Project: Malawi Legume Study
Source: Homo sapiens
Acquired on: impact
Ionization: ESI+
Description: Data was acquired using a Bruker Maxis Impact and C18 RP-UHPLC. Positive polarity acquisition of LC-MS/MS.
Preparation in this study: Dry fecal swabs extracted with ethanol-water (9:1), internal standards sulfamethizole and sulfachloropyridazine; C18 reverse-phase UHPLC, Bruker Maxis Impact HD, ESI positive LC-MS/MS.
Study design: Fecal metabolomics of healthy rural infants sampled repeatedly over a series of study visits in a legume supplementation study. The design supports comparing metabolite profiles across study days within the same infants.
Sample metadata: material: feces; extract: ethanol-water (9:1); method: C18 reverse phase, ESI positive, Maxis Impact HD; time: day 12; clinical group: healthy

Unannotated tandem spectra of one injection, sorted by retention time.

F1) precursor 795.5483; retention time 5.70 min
Product m/z:
86.0978, 103.0525, 207.0042, 217.1220, 268.8752, 279.1385, 291.9617, 341.1310, 386.9565, 389.9004, 406.1380, 473.2151, 476.7875, 477.3336, 512.0344, 512.1769, 529.6819, 538.1258, 568.2986, 576.9756, 623.2139, 627.9010, 671.1588, 678.2854, 689.5742, 689.9343, 704.8126, 710.9695, 718.9556, 753.0639, 753.5482, 757.1833, 763.9129, 767.0317, 783.6558, 795.5434
height:
3, 2, 2, 2, 2, 3, 2, 3, 2, 5, 3, 2, 2, 2, 3, 3, 2, 2, 3, 2, 2, 3, 2, 2, 3, 3, 3, 2, 3, 2, 3, 2, 3, 2, 3, 100

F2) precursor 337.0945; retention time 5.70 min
Product m/z:
130.0599, 151.0965, 222.9622, 257.1146, 265.0768, 294.9771, 297.8144, 306.9843, 319.2253, 321.9237, 335.1683, 335.2119
height:
61, 64, 70, 58, 48, 67, 55, 67, 55, 100, 61, 64

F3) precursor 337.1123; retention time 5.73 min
Product m/z:
95.0821, 151.1089, 204.0349, 205.0906, 205.9754, 215.8796, 235.1667, 252.2357, 279.1059, 295.1534, 295.9597, 312.0029, 312.9149, 329.2071, 332.2030, 333.0747
height:
64, 51, 90, 82, 87, 46, 62, 44, 72, 77, 59, 82, 54, 41, 46, 100

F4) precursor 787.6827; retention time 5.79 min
Product m/z:
121.0298, 168.0260, 173.1207, 180.1023, 184.0719, 185.0762, 199.0800, 214.8760, 235.9114, 329.1734, 352.9529, 354.9362, 396.2191, 397.0185, 400.1688, 417.3381, 424.2368, 441.9969, 459.1179, 527.8455, 528.6380, 545.7959, 550.1009, 570.2294, 612.3574, 627.2239, 640.4893, 653.1287, 654.9407, 700.3521, 716.2426, 724.1310, 726.6729, 784.5178, 785.1848, 785.5999
height:
6, 8, 6, 5, 100, 7, 6, 5, 5, 5, 6, 6, 5, 5, 5, 5, 6, 5, 5, 8, 6, 7, 5, 6, 5, 8, 6, 5, 5, 6, 5, 9, 6, 5, 13, 6

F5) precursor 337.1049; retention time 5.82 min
Product m/z:
80.0241, 190.9636, 193.1167, 205.0901, 206.0093, 210.1230, 214.9199, 232.9665, 235.0789, 245.1483, 275.1606, 304.2278, 309.9718, 317.2485, 331.2164, 337.1045
height:
5, 5, 8, 5, 5, 9, 5, 5, 4, 4, 6, 7, 5, 5, 10, 100

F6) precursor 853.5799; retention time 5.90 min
Product m/z:
91.0019, 173.1263, 184.0708, 204.0920, 302.7010, 303.1510, 337.0994, 340.1980, 347.0679, 379.9375, 416.9343, 422.8445, 445.1049, 453.0267, 464.1845, 497.0131, 511.1468, 613.6553, 614.0009, 622.0366, 623.0539, 632.3950, 670.4758, 742.6788, 755.0128, 764.9297, 787.4144, 807.1694, 817.0110, 830.0245, 834.5090, 846.4383, 849.4460, 850.8452, 851.4659, 853.5912
height:
7, 7, 8, 8, 7, 6, 6, 8, 7, 6, 11, 8, 6, 6, 8, 9, 7, 7, 7, 10, 10, 6, 11, 6, 9, 9, 7, 8, 8, 7, 9, 9, 8, 7, 8, 100

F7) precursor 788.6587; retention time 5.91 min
Product m/z:
86.0969, 125.0006, 143.0128, 184.0730, 185.0761, 207.0088, 218.9149, 226.9468, 227.1204, 299.1441, 308.9017, 328.1588, 337.1983, 397.0308, 398.8383, 402.1417, 447.0107, 477.8448, 483.8825, 487.2498, 495.8580, 588.9569, 641.1385, 650.0368, 654.7999, 688.8812, 714.8223, 731.1026, 740.1248, 742.0251, 745.9715, 750.9747, 756.5071, 765.1642, 779.6028, 788.6487
height:
5, 5, 7, 100, 5, 7, 6, 5, 6, 5, 4, 5, 5, 4, 11, 5, 5, 4, 5, 7, 4, 5, 5, 4, 4, 5, 7, 4, 7, 11, 4, 5, 5, 6, 4, 9

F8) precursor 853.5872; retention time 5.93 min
Product m/z:
120.0812, 129.0255, 144.0570, 205.0915, 239.2425, 264.2744, 277.1550, 299.1371, 313.1801, 315.0402, 336.9271, 341.9672, 358.0782, 363.0862, 366.4022, 382.1728, 421.0488, 435.1548, 501.7036, 506.4848, 620.6393, 624.2675, 631.0522, 690.0085, 697.0433, 739.0170, 765.9517, 768.8398, 770.4177, 773.6904, 798.0173, 805.7543, 813.4568, 814.0656, 840.9743, 853.5861
height:
5, 6, 5, 7, 4, 4, 4, 4, 4, 4, 4, 4, 6, 4, 5, 5, 4, 4, 7, 4, 5, 4, 4, 4, 5, 5, 5, 5, 6, 4, 5, 4, 5, 7, 4, 100

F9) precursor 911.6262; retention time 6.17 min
Product m/z:
104.1087, 146.0886, 154.9305, 184.0750, 219.0107, 232.1097, 245.0102, 261.1161, 262.0806, 264.1284, 275.1254, 293.1719, 317.0832, 330.1873, 337.0646, 341.9522, 412.2636, 419.0053, 435.6536, 454.8419, 497.1646, 590.9103, 596.3179, 631.5815, 642.3240, 645.3610, 690.2804, 748.6249, 789.6084, 804.1136, 832.6593, 852.2140, 871.0110, 907.3101, 908.2928, 911.6224
height:
5, 5, 5, 5, 6, 5, 7, 5, 5, 5, 5, 6, 7, 5, 5, 5, 5, 5, 6, 5, 6, 7, 5, 5, 6, 9, 5, 5, 5, 6, 7, 7, 6, 8, 7, 100

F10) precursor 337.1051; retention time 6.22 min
Product m/z:
82.9440, 85.0317, 161.0847, 213.0161, 218.9135, 224.9460, 228.9754, 257.1172, 283.9487, 286.1127, 293.8939, 314.1488, 316.1258, 318.1618, 324.9714, 331.2138, 334.7510, 335.0975, 335.1470, 337.1022
height:
6, 7, 10, 8, 11, 6, 7, 7, 8, 10, 6, 9, 7, 11, 7, 8, 8, 6, 6, 100

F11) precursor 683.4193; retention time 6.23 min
Product m/z:
138.0530, 220.9508, 228.9243, 233.0106, 296.1745, 298.0452, 306.9047, 313.1351, 323.1878, 328.0154, 335.1903, 372.3636, 385.8557, 405.0842, 416.9695, 421.0940, 442.7871, 477.0289, 486.3008, 491.0425, 529.5434, 572.5322, 574.6569, 590.7631, 593.2840, 597.3114, 598.9310, 599.3329, 602.6824, 619.5211, 638.2520, 638.9757, 639.4337, 644.9874, 647.0327, 655.2516
height:
43, 36, 46, 46, 38, 46, 36, 48, 52, 41, 38, 43, 64, 46, 46, 36, 61, 45, 57, 41, 39, 52, 54, 38, 38, 100, 45, 39, 41, 45, 39, 39, 38, 55, 38, 54

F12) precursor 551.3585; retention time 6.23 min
Product m/z:
169.0918, 212.8498, 242.2865, 246.9257, 247.0588, 249.0208, 277.8623, 278.0687, 288.9118, 295.2167, 312.2788, 339.0819, 348.0230, 350.0527, 365.8964, 373.2133, 383.7140, 399.1334, 400.9821, 427.3234, 432.1146, 437.3328, 455.3306, 461.2726, 465.2441, 466.2205, 477.8874, 479.2394, 483.0108, 483.7735, 498.9856, 519.0117, 539.0613, 541.1259, 548.2971, 551.3564
height:
9, 9, 6, 10, 9, 8, 6, 6, 9, 11, 6, 8, 6, 7, 7, 6, 9, 9, 6, 10, 6, 10, 6, 14, 6, 11, 10, 8, 6, 10, 7, 6, 7, 7, 11, 100

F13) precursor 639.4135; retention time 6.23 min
Product m/z:
100.0392, 154.9306, 175.0850, 184.0728, 200.1015, 201.0303, 203.0882, 211.0464, 224.9467, 238.9670, 258.9295, 271.1556, 274.0570, 282.1173, 287.1375, 318.1765, 365.2854, 399.2384, 419.1333, 422.2070, 428.8724, 478.9182, 494.9664, 534.6878, 553.2932, 555.0802, 577.1154, 581.1266, 583.2637, 587.6043, 592.9266, 617.5752, 619.1512, 636.4104, 637.4395, 639.4106
height:
4, 6, 4, 3, 6, 4, 5, 5, 9, 3, 5, 4, 3, 5, 3, 4, 3, 3, 3, 3, 3, 4, 5, 4, 4, 4, 4, 4, 4, 3, 5, 4, 5, 4, 5, 100

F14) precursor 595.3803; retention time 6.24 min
Product m/z:
104.1051, 128.9526, 219.1175, 229.0755, 270.0074, 300.2407, 313.1495, 319.9567, 332.1667, 337.2816, 376.1911, 383.0562, 403.1727, 415.2165, 431.0281, 433.2376, 445.4922, 461.0602, 462.5309, 464.8720, 466.2791, 476.8860, 487.2774, 491.3512, 517.5197, 525.2982, 531.5491, 534.9454, 538.0347, 555.4197, 561.3536, 564.2705, 565.5389, 574.7794, 575.5175, 595.3845
height:
9, 5, 4, 4, 4, 5, 11, 5, 4, 4, 5, 5, 4, 4, 5, 4, 4, 5, 5, 4, 4, 4, 4, 5, 6, 5, 4, 4, 10, 5, 5, 4, 4, 5, 5, 100

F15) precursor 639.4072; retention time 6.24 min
Product m/z:
106.9660, 107.0872, 121.9965, 152.0654, 168.9492, 215.1376, 224.9401, 239.2563, 242.2914, 243.2909, 250.8046, 271.1143, 306.8715, 311.1787, 332.2269, 334.0070, 334.8643, 337.1037, 397.0492, 414.1597, 415.1985, 419.2238, 479.1207, 552.0551, 553.2947, 553.5778, 558.9319, 568.1791, 575.7303, 579.4296, 587.9525, 600.7156, 604.2012, 636.9312, 637.4423, 639.4078
height:
5, 3, 4, 3, 4, 4, 3, 3, 4, 4, 5, 3, 3, 6, 3, 3, 5, 3, 3, 4, 3, 3, 4, 5, 7, 3, 5, 3, 3, 3, 3, 3, 3, 3, 4, 100

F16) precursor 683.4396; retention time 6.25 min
Product m/z:
198.9228, 201.0154, 214.8736, 218.0807, 245.1433, 299.1477, 335.3436, 358.8604, 359.2326, 365.9957, 372.0203, 373.0226, 375.0857, 379.2803, 395.1305, 442.1750, 476.2539, 484.0014, 484.1004, 484.8682, 501.8190, 508.3155, 577.1516, 584.2240, 589.0240, 599.3350, 616.4818, 625.0526, 646.9852, 653.7720, 654.5596, 664.0074, 673.2166, 677.6810, 681.6871, 683.4334
height:
4, 5, 4, 5, 3, 5, 3, 4, 3, 3, 6, 3, 3, 7, 3, 3, 4, 6, 4, 5, 5, 4, 4, 3, 4, 3, 7, 4, 5, 4, 4, 4, 3, 5, 4, 100

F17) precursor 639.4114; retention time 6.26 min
Product m/z:
80.9386, 104.1074, 173.0785, 186.0757, 199.0944, 236.9236, 245.0957, 247.2399, 261.0546, 287.1672, 288.1490, 289.8527, 297.1300, 303.1432, 313.2109, 337.1020, 337.2043, 357.1876, 357.2206, 370.3596, 416.0814, 455.8644, 474.3199, 504.2982, 519.3441, 533.8539, 544.9786, 554.2907, 574.7712, 577.2361, 594.0115, 597.1164, 598.9124, 601.2944, 637.3702, 639.4089
height:
3, 3, 4, 3, 3, 3, 3, 3, 3, 4, 3, 3, 3, 3, 3, 6, 3, 3, 4, 3, 5, 3, 3, 3, 4, 3, 3, 3, 3, 3, 3, 4, 3, 3, 3, 100

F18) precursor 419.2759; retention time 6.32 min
Product m/z:
76.0175, 122.0295, 130.0280, 143.0589, 164.0855, 170.8988, 199.0930, 204.0244, 224.1035, 228.9765, 268.9338, 274.9401, 283.9597, 292.8561, 293.1307, 294.1362, 297.1617, 298.0917, 304.7269, 311.1935, 318.0951, 339.2197, 345.2478, 357.2268, 357.6537, 358.0378, 358.2299, 361.2188, 375.2434, 377.1923, 388.1529, 409.1898, 417.7752, 419.2757
height:
3, 5, 3, 3, 3, 3, 3, 4, 4, 5, 3, 4, 5, 2, 6, 3, 5, 4, 3, 3, 3, 11, 2, 30, 3, 4, 7, 3, 7, 7, 3, 3, 5, 100

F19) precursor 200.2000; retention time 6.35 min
Product m/z:
83.0488, 115.9611, 125.1351, 133.9870, 176.9672, 181.1173, 192.0170, 200.1984
height:
9, 8, 10, 7, 7, 11, 6, 100

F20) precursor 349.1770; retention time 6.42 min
Product m/z:
83.0852, 85.0292, 109.0946, 143.9886, 149.9865, 160.8148, 164.1406, 185.0384, 191.1776, 195.0214, 240.8868, 256.9284, 278.9744, 281.2091, 286.1662, 295.6993, 303.0799, 309.2169, 325.1613, 327.1084, 330.9511, 333.0072, 335.8483, 347.4110, 349.1784
height:
4, 4, 5, 4, 5, 6, 3, 4, 3, 3, 3, 4, 4, 4, 5, 5, 5, 5, 5, 6, 6, 3, 4, 5, 100

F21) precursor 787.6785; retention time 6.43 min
Product m/z:
161.0919, 182.1016, 184.0732, 186.0741, 206.0919, 228.1370, 239.0105, 249.9578, 261.1536, 266.0520, 267.1617, 271.0884, 325.8246, 386.9971, 399.0278, 416.2575, 484.0439, 486.2861, 499.2821, 504.2922, 523.2681, 549.1221, 596.2194, 633.9653, 640.2745, 663.9489, 684.1088, 709.3046, 725.0052, 725.7119, 754.9565, 772.7703, 783.4747, 784.2074, 785.5034, 787.6721
height:
3, 4, 100, 3, 3, 2, 2, 3, 2, 3, 4, 3, 2, 3, 3, 3, 4, 3, 2, 2, 2, 4, 2, 2, 3, 2, 3, 3, 2, 3, 3, 3, 2, 3, 3, 30

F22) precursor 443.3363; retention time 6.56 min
Product m/z:
152.8887, 191.0363, 192.9973, 209.1097, 232.9240, 233.1538, 240.0022, 283.2609, 303.2261, 304.8905, 325.0177, 332.9800, 337.1991, 355.1609, 362.8670, 362.9635, 368.9165, 391.0104, 398.1422, 401.0484, 401.2393, 409.2694, 410.2413, 426.3252, 426.8233, 430.2957, 430.8169, 440.3224, 443.3359
height:
7, 10, 8, 7, 5, 8, 9, 6, 6, 7, 6, 7, 6, 7, 6, 6, 5, 5, 9, 5, 9, 5, 6, 6, 6, 7, 9, 5, 100

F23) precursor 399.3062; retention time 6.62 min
Product m/z:
83.0881, 84.0924, 107.0815, 169.0280, 184.0747, 218.9559, 277.0869, 277.9668, 296.0851, 306.8850, 310.9348, 313.8764, 317.2021, 325.9858, 331.0815, 332.9485, 332.9735, 340.8657, 370.8580, 397.3604, 399.3076
height:
6, 7, 5, 3, 8, 6, 5, 6, 4, 4, 4, 4, 5, 6, 5, 4, 8, 6, 4, 4, 100

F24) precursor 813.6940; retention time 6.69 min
Product m/z:
86.0965, 125.0003, 136.0789, 138.0530, 184.0735, 185.0756, 186.0786, 188.0918, 205.0824, 249.0219, 295.0177, 319.2604, 337.2388, 405.0990, 553.5341, 621.7847, 680.1854, 702.1682, 707.0414, 738.6212, 773.3731, 788.0620, 809.6554, 811.5362, 811.6912, 813.6910
height:
2, 9, 3, 3, 100, 5, 2, 2, 3, 3, 2, 2, 2, 2, 4, 2, 2, 3, 2, 2, 2, 2, 4, 2, 2, 28

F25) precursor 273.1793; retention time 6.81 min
Product m/z:
91.0557, 109.1000, 134.9549, 135.1195, 136.9151, 149.0603, 150.9687, 210.9767, 213.2053, 230.2228, 231.2206, 248.2332, 250.2335, 258.1175, 273.1795
height:
4, 4, 2, 3, 4, 3, 3, 3, 5, 10, 6, 4, 3, 4, 100

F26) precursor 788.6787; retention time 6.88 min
Product m/z:
124.9994, 184.0731, 184.1077, 185.0772, 478.3031, 786.3214, 786.6009, 788.6788
height:
5, 100, 2, 3, 2, 2, 3, 15

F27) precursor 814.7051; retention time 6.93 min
Product m/z:
124.9981, 184.0457, 184.0732, 185.0754, 751.5803, 814.6945
height:
3, 3, 100, 9, 2, 11

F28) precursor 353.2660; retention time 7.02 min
Product m/z:
75.0263, 77.0057, 90.9760, 95.0850, 167.1271, 184.0748, 200.1163, 205.1888, 233.0544, 247.9465, 271.1540, 303.1826, 311.1943, 329.2261, 330.2540, 331.2991, 336.8676, 338.3461, 344.2369, 351.1339, 351.2264, 351.2614, 353.2654
height:
5, 12, 5, 8, 5, 11, 11, 5, 4, 6, 6, 6, 7, 5, 5, 13, 6, 23, 8, 4, 9, 4, 100

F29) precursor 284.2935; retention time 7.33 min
Product m/z:
123.1208, 159.1175, 163.0342, 213.1858, 221.1779, 240.8513, 240.9040, 242.1420, 242.2497, 265.1753, 267.9296, 274.8088, 275.1259, 279.9024
height:
92, 64, 53, 72, 47, 44, 56, 56, 83, 67, 69, 92, 78, 100

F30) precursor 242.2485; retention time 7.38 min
Product m/z:
81.0703, 84.0795, 151.9318, 181.1622, 232.9078, 242.2514
height:
6, 15, 7, 6, 5, 100

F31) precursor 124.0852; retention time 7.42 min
Product m/z:
96.0766, 100.2230, 124.0872
height:
7, 8, 100

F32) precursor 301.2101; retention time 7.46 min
Product m/z:
81.0700, 84.0832, 89.0612, 90.0603, 136.1178, 137.1318, 138.1439, 166.1583, 175.1614, 205.1587, 232.8822, 239.2367, 240.2428, 255.1285, 257.2437, 258.2528, 259.2477, 275.2286, 275.2570, 276.2676, 278.8877, 283.1654, 285.2031, 299.2672, 301.2129
height:
8, 5, 5, 5, 4, 7, 8, 5, 5, 7, 5, 9, 11, 5, 5, 27, 10, 8, 6, 16, 4, 4, 8, 10, 100

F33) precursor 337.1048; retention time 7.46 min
Product m/z:
82.9463, 89.0573, 111.1120, 190.9244, 215.0925, 223.2046, 227.1616, 232.9186, 283.1536, 294.0139, 294.2291, 295.1942, 296.2951, 303.2376, 312.2297, 313.2028, 320.1879, 331.1852, 331.2184, 332.2152, 333.2092, 335.1620, 335.1864, 337.1057
height:
5, 4, 7, 4, 5, 6, 6, 4, 5, 3, 6, 4, 4, 8, 4, 13, 4, 10, 18, 10, 5, 4, 4, 100

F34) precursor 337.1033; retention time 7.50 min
Product m/z:
139.0647, 145.1053, 157.0133, 204.8898, 231.9871, 241.0448, 259.0255, 261.1852, 294.1413, 308.9024, 317.3145, 322.3324, 332.2190, 333.2182, 337.1036
height:
5, 5, 6, 6, 9, 7, 7, 6, 5, 5, 4, 4, 10, 4, 100

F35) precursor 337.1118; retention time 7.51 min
Product m/z:
81.0708, 125.1330, 179.0111, 242.8490, 279.0633, 288.9264, 294.2274, 308.8963, 312.8773, 321.3265, 331.2127
height:
44, 50, 50, 100, 48, 41, 31, 31, 37, 43, 52

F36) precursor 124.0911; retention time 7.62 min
Product m/z:
83.0599, 115.9662
height:
100, 96

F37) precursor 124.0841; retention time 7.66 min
Product m/z:
82.9442, 83.0610, 101.9366, 124.0868
height:
6, 4, 7, 100

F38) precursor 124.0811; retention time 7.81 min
Product m/z:
95.0883, 116.9674
height:
77, 100

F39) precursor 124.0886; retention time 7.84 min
Product m/z:
83.0581, 124.0869
height:
3, 100

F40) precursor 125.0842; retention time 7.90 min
Product m/z:
115.9675, 116.9725
height:
95, 100
